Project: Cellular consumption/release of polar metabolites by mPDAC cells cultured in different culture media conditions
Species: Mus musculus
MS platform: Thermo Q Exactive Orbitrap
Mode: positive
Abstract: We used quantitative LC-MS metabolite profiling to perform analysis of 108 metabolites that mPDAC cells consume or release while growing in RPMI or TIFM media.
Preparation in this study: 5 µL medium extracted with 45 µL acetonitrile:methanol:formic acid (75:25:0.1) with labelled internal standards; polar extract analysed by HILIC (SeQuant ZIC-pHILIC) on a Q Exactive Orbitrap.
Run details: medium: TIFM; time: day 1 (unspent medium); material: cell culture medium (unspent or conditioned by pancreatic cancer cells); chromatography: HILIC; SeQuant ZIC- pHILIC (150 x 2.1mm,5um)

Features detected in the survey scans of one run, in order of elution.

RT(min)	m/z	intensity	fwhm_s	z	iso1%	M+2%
10.53	95.061	2.5e5	56	-	-	-
10.55	158.154	2.8e5	28	-	-	-
10.55	127.087	2.4e5	8	-	-	-
10.55	199.181	1.9e5	14	-	-	-
10.55	152.945	1.7e5	11	-	-	-
10.57	70.065	3.6e5	8	-	-	-
10.57	242.136	2.5e5	12	-	-	-
10.57	165.114	1.8e5	14	-	-	-
10.57	110.072	9.4e4	6	-	-	-
10.59	144.066	8.5e5	13	-	-	-
10.59	296.213	3.1e5	13	-	-	-
10.59	391.285	2.1e5	17	-	-	-
10.59	290.270	1.4e5	8	-	-	-
10.61	148.080	5.4e5	22	-	-	-
10.61	91.050	5.1e5	11	-	-	-
10.61	178.009	3.8e5	12	-	-	-
10.61	290.137	3.5e5	14	-	-	-
10.61	175.072	3.0e5	8	-	-	-
10.61	137.046	2.1e5	57	-	-	-
10.61	157.061	1.6e5	7	-	-	-
10.61	93.065	1.2e5	7	-	-	-
10.63	182.023	7.4e5	11	-	-	-
10.63	150.086	4.6e5	13	-	-	-
10.63	88.040	3.5e5	13	-	-	-
10.63	238.181	1.3e5	6	-	-	-
10.63	195.089	1.3e5	9	-	-	-
10.65	137.055	8.6e5	13	-	-	-
10.65	76.031	2.7e5	8	-	-	-
10.65	140.063	2.7e5	13	-	-	-
10.65	161.075	1.7e5	12	-	-	-
10.67	179.085	4.2e5	11	-	-	-
10.67	120.048	3.4e5	11	-	-	-
10.67	116.035	2.9e5	11	-	-	-
10.67	74.024	1.8e5	13	-	-	-
10.67	154.045	1.7e5	12	-	-	-
10.67	151.090	1.4e5	12	-	-	-
10.67	337.043	1.2e5	6	-	-	-
10.69	250.890	1.4e5	8	-	-	-
10.71	281.138	9.6e5	13	-	-	-
10.71	86.060	3.4e5	6	-	-	-
10.71	214.100	1.8e5	25	-	-	-
10.71	172.097	1.4e5	7	-	-	-
10.71	145.098	1.3e5	9	-	-	-
10.71	260.800	1.0e5	8	-	-	-
10.73	104.133	3.7e5	18	-	-	-
10.73	104.078	3.3e5	12	-	-	-
10.73	159.443	2.4e5	17	-	-	-
10.73	167.041	1.4e5	7	-	-	-
10.73	74.219	1.3e5	19	-	-	-
10.75	300.188	8.0e5	8	-	-	-
10.75	125.071	3.0e5	108	-	-	-
10.75	489.115	1.8e5	8	-	-	-
10.75	261.122	1.5e5	9	-	-	-
10.75	78.775	1.3e5	23	-	-	-
10.77	192.033	2.7e5	9	-	-	-
10.77	445.062	2.6e5	8	-	-	-
10.77	423.999	2.4e5	15	-	-	-
10.77	213.090	2.0e5	11	-	-	-
10.77	325.171	1.9e5	8	-	-	-
10.77	213.041	1.5e5	7	-	-	-
10.77	138.043	1.4e5	18	-	-	-
10.77	72.399	1.3e5	18	-	-	-
10.77	201.666	1.1e5	7	-	-	-
10.77	73.610	1.1e5	12	-	-	-
10.79	321.151	6.6e5	11	-	-	-
10.79	637.995	3.6e5	12	-	-	-
10.79	283.154	2.9e5	15	-	-	-
10.79	608.090	2.7e5	15	-	-	-
10.79	162.562	1.7e5	17	-	-	-
10.79	347.026	1.4e5	18	-	-	-
10.79	82.647	1.2e5	13	-	-	-
10.81	234.026	8.8e5	14	-	-	-
10.81	325.044	7.8e5	12	-	-	-
10.81	104.085	4.3e5	15	-	-	-
10.81	104.130	3.8e5	12	-	-	-
10.81	84.045	3.6e5	9	-	-	-
10.81	423.080	3.4e5	7	-	-	-
10.81	553.856	2.8e5	9	-	-	-
10.81	264.963	2.0e5	17	-	-	-
10.81	84.881	1.2e5	8	-	-	-
10.83	234.078	9.2e5	13	-	-	-
10.83	109.124	7.0e5	18	-	-	-
10.83	285.169	5.0e5	12	-	-	-
10.83	148.115	2.9e5	24	-	-	-
10.83	335.053	2.6e5	8	-	-	-
10.83	290.021	2.5e5	13	-	-	-
10.83	865.328	2.4e5	17	-	-	-
10.83	523.460	2.3e5	19	-	-	-
10.83	305.147	2.2e5	11	-	-	-
10.83	224.291	1.8e5	8	-	-	-
10.83	250.890	1.7e5	17	-	-	-
10.83	312.402	1.6e5	6	-	-	-
10.83	176.483	1.3e5	12	-	-	-
10.83	541.366	1.2e5	6	-	-	-
10.83	70.637	1.2e5	17	-	-	-
10.83	152.945	1.2e5	24	-	-	-
10.85	286.153	6.7e5	12	-	-	-
10.85	178.092	2.7e5	14	-	-	-
10.85	216.015	2.5e5	12	-	-	-
10.85	753.870	2.0e5	9	-	-	-
10.85	553.875	1.9e5	7	-	-	-
10.85	294.444	1.8e5	17	-	-	-
10.85	245.196	1.7e5	13	-	-	-
10.85	271.389	1.7e5	7	-	-	-
10.85	188.466	1.6e5	5	-	-	-
10.85	173.137	1.5e5	9	-	-	-
10.85	72.699	1.1e5	13	-	-	-
10.87	115.070	3.9e5	33	-	-	-
10.87	313.200	3.1e5	9	-	-	-
10.87	342.070	3.0e5	14	-	-	-
10.87	865.312	2.8e5	17	-	-	-
10.87	159.439	2.4e5	11	-	-	-
10.87	86.097	1.8e5	18	-	-	-
10.87	232.650	1.7e5	20	-	-	-
10.87	74.228	1.5e5	11	-	-	-
10.87	88.778	1.5e5	9	-	-	-
10.87	94.786	1.5e5	21	-	-	-
10.87	523.453	1.4e5	11	-	-	-
10.87	145.098	1.3e5	26	-	-	-
10.87	158.611	1.3e5	20	-	-	-
10.87	71.804	1.2e5	12	-	-	-
10.87	75.486	1.2e5	23	-	-	-
10.87	625.145	1.2e5	12	-	-	-
10.87	206.260	1.1e5	14	-	-	-
10.89	112.157	4.0e5	19	-	-	-
10.89	523.470	2.1e5	28	-	-	-
10.89	298.053	2.1e5	23	-	-	-
10.89	205.906	1.9e5	11	-	-	-
10.89	85.213	1.8e5	11	-	-	-
10.89	464.265	1.7e5	13	-	-	-
10.89	506.436	1.6e5	6	-	-	-
10.89	85.208	1.3e5	14	-	-	-
10.89	204.087	1.3e5	13	-	-	-
10.89	86.420	1.3e5	8	-	-	-
10.89	74.225	1.2e5	14	-	-	-
10.89	85.187	1.2e5	12	-	-	-
10.91	104.080	4.8e5	8	-	-	-
10.91	625.116	3.0e5	13	-	-	-
10.91	188.445	2.8e5	23	-	-	-
10.91	266.110	2.5e5	13	-	-	-
10.91	261.072	1.9e5	8	-	-	-
10.91	163.108	1.1e5	23	-	-	-
10.93	415.213	2.4e5	51	-	-	-
10.93	198.085	2.2e5	11	-	-	-
10.93	159.561	1.8e5	10	-	-	-
10.93	97.534	1.6e5	6	-	-	-
10.93	143.082	1.4e5	11	-	-	-
10.93	96.145	1.2e5	11	-	-	-
10.93	98.002	1.1e5	13	-	-	-
10.93	79.115	8.5e4	13	-	-	-
10.95	159.502	3.7e5	10	-	-	-
10.95	104.127	3.7e5	17	-	-	-
10.95	104.130	3.4e5	6	-	-	-
10.95	76.076	2.3e5	26	-	-	-
10.95	188.448	1.6e5	10	-	-	-
10.95	260.062	1.3e5	17	-	-	-
10.95	90.042	1.2e5	10	-	-	-
10.95	90.458	1.1e5	11	-	-	-
10.95	157.074	1.1e5	11	-	-	-
10.97	100.112	9.6e5	31	-	-	-
10.97	104.124	4.8e5	13	-	-	-
10.97	424.012	3.6e5	8	-	-	-
10.97	283.123	2.9e5	46	-	-	-
10.97	130.087	2.0e5	18	-	-	-
10.97	209.178	1.5e5	19	-	-	-
10.97	185.093	1.5e5	192	-	-	-
10.97	85.217	1.2e5	10	-	-	-
10.97	71.510	9.0e4	10	-	-	-
10.99	105.043	9.2e5	19	-	-	-
10.99	377.147	2.8e5	18	-	-	-
10.99	335.026	2.1e5	5	-	-	-
10.99	89.217	9.5e4	10	-	-	-
11.01	310.152	4.6e5	11	-	-	-
11.01	372.191	1.3e5	20	-	-	-
11.01	98.072	8.1e4	57	-	-	-
11.03	240.128	4.1e5	12	-	-	-
11.03	271.028	2.9e5	10	-	-	-
11.03	424.004	2.6e5	5	-	-	-
11.03	176.067	2.1e5	12	-	-	-
11.03	128.954	2.1e5	11	-	-	-
11.03	123.041	2.0e5	17	-	-	-
11.03	271.182	1.4e5	10	-	-	-
11.03	274.991	9.8e4	7	-	-	-
11.03	250.888	8.7e4	13	-	-	-
11.03	137.083	8.3e4	11	-	-	-
11.05	261.122	4.1e5	17	-	-	-
11.05	263.014	3.8e5	10	-	-	-
11.05	253.009	2.1e5	20	-	-	-
11.05	251.042	2.0e5	12	-	-	-
11.05	158.082	1.3e5	16	-	-	-
11.05	103.087	7.6e4	11	-	-	-
11.07	185.991	2.5e5	10	-	-	-
11.07	318.199	1.9e5	11	-	-	-
11.07	165.114	1.8e5	107	-	-	-
11.07	145.052	1.7e5	14	-	-	-
11.07	271.134	1.7e5	14	-	-	-
11.07	241.986	1.3e5	7	-	-	-
11.07	115.995	8.0e4	10	-	-	-
11.07	287.174	7.5e4	7	-	-	-
11.07	119.329	7.0e4	8	-	-	-
